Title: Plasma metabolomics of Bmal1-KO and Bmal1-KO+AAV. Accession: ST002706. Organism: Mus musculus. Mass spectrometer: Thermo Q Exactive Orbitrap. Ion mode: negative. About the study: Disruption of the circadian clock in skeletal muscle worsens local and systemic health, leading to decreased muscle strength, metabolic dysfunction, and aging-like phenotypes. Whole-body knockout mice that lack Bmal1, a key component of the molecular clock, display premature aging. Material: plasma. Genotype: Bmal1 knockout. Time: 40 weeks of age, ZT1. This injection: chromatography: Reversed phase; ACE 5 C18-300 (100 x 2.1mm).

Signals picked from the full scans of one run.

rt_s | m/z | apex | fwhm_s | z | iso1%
950 | 463.207 | 1.7e5 | 4 | 1 | 26
952 | 281.248 | 1.2e5 | 5 | - | -
952 | 470.349 | 1.1e5 | 4 | 1 | 32
953 | 227.201 | 3.5e5 | 3 | 1 | 17
953 | 295.189 | 3.4e5 | 3 | 1 | 16
955 | 375.275 | 3.9e5 | 3 | 1 | 22
955 | 804.572 | 8.7e5 | 100 | - | -
955 | 303.233 | 7.2e5 | 4 | 1 | 23
955 | 371.220 | 1.1e5 | 4 | 1 | 25
957 | 157.012 | 2.3e5 | 11 | 1 | 5
960 | 171.102 | 1.4e5 | 8 | 1 | 10
960 | 399.147 | 1.1e5 | 3 | 1 | 22
961 | 299.223 | 2.4e5 | 3 | 1 | 17
961 | 529.423 | 1.2e5 | 3 | 1 | 39
961 | 389.192 | 1.1e5 | 3 | 1 | 22
962 | 609.510 | 4.4e5 | 3 | 1 | 41
962 | 579.439 | 1.3e5 | 2 | 1 | 43
962 | 187.097 | 1.2e5 | 23 | - | -
962 | 159.066 | 1.1e5 | 91 | - | -
963 | 439.207 | 2.3e5 | 4 | - | -
963 | 349.238 | 3.5e5 | 3 | - | -
963 | 630.457 | 2.9e5 | 3 | 1 | 31
963 | 449.163 | 1.2e5 | 4 | - | -
963 | 629.454 | 6.6e5 | 3 | - | -
963 | 607.472 | 2.9e5 | 2 | 1 | 53
963 | 399.219 | 9.4e4 | 4 | 1 | 25
964 | 350.240 | 1.0e5 | 3 | - | -
966 | 467.374 | 1.4e5 | 5 | 1 | 36
967 | 339.232 | 1.5e5 | 3 | 1 | 26
972 | 397.235 | 2.1e5 | 4 | 1 | 24
974 | 622.408 | 2.8e5 | 7 | 1 | 36
974 | 157.012 | 2.4e5 | 11 | 1 | 6
974 | 664.380 | 1.4e5 | 6 | 1 | 38
977 | 427.306 | 1.6e5 | 3 | 1 | 29
978 | 742.537 | 9.3e4 | 36 | - | -
978 | 401.290 | 6.7e5 | 3 | 1 | 26
978 | 635.524 | 2.8e5 | 3 | 1 | 41
978 | 391.261 | 2.6e5 | 3 | 1 | 26
978 | 117.019 | 5.1e5 | 6 | 1 | 6
978 | 415.207 | 2.6e5 | 5 | 1 | 21
